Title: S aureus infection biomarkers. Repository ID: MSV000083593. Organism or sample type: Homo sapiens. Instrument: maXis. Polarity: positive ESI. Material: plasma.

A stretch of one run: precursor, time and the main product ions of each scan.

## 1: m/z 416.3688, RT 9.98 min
strong (>30%): 151.076
medium (5-30%): 191.106 416.368 150.069 152.079 177.094 122.073 205.123 97.102
weak (<5%): 138.069

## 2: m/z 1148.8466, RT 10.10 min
strong (>30%): 184.074
medium (5-30%): 780.550 758.569 781.552 759.572 721.489 146.984 782.561 597.494
weak (<5%): 722.472 599.496

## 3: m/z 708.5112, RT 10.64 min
strong (>30%): 551.329 495.267 607.391 663.453 608.394 496.267 552.331
medium (5-30%): 664.456 439.201 551.259 553.331 609.396 440.199
weak (<5%): 497.284

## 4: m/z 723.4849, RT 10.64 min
strong (>30%): 685.438 495.265 551.328
medium (5-30%): 607.392 686.439 663.454 552.333 608.390 496.271 664.459 439.205
weak (<5%): 609.401

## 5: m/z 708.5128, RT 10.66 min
strong (>30%): 495.266 551.329 607.392 663.455 608.394
medium (5-30%): 552.332 496.272 439.203 664.461 609.399 665.474 440.206 497.275 553.341
weak (<5%): 439.164

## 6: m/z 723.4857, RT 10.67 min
strong (>30%): 685.437 495.266 551.331 607.391
medium (5-30%): 552.332 686.439 496.270 608.398 663.456 439.203 664.459
weak (<5%): 551.264 497.268

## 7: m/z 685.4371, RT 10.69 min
strong (>30%): 685.437
weak (<5%): 685.308

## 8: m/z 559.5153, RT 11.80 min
strong (>30%): 559.517
medium (5-30%): 559.387 559.439

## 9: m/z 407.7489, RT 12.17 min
strong (>30%): 184.073 163.015 189.006 124.999
medium (5-30%): 185.011 174.991 335.165 191.002 181.024 157.015 225.042 169.016 203.021 170.996 86.096 176.986 131.000 199.026 140.985 201.005 143.000 166.999

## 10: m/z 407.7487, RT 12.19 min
strong (>30%): 184.073 163.015 189.006 125.000 174.989 335.166
medium (5-30%): 185.011 191.001 181.025 86.096 170.996 157.015 140.984 203.021 199.025 143.001 131.000 333.150 169.015 176.986 334.169 225.041

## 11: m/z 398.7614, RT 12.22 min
strong (>30%): 337.204 319.194
medium (5-30%): 338.208 163.016 331.215 125.000 339.218 184.073 313.206 355.214 216.977 320.196 181.025
weak (<5%): 86.097 115.963

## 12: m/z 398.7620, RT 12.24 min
strong (>30%): 337.204 319.194
medium (5-30%): 338.208 163.015 331.214 184.074 125.000 339.217 313.202 355.215 320.198 216.979

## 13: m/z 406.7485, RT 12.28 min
strong (>30%): 335.167 163.016 333.152 184.075
medium (5-30%): 124.999 181.027 351.159 331.133 336.171 334.159 255.070 256.001 86.097 353.180 283.114 355.190 237.056 189.004 214.939 203.022 241.057 329.175

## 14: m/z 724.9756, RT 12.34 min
strong (>30%): 701.960 703.960
medium (5-30%): 683.950 711.954 702.964 681.960 602.025 582.008 685.944 713.950 637.946 704.961
weak (<5%): 663.932 583.025

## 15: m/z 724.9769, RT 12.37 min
strong (>30%): 701.964 703.962 683.952
medium (5-30%): 711.961 681.961 702.961 582.017 685.944 713.971 602.018 704.956
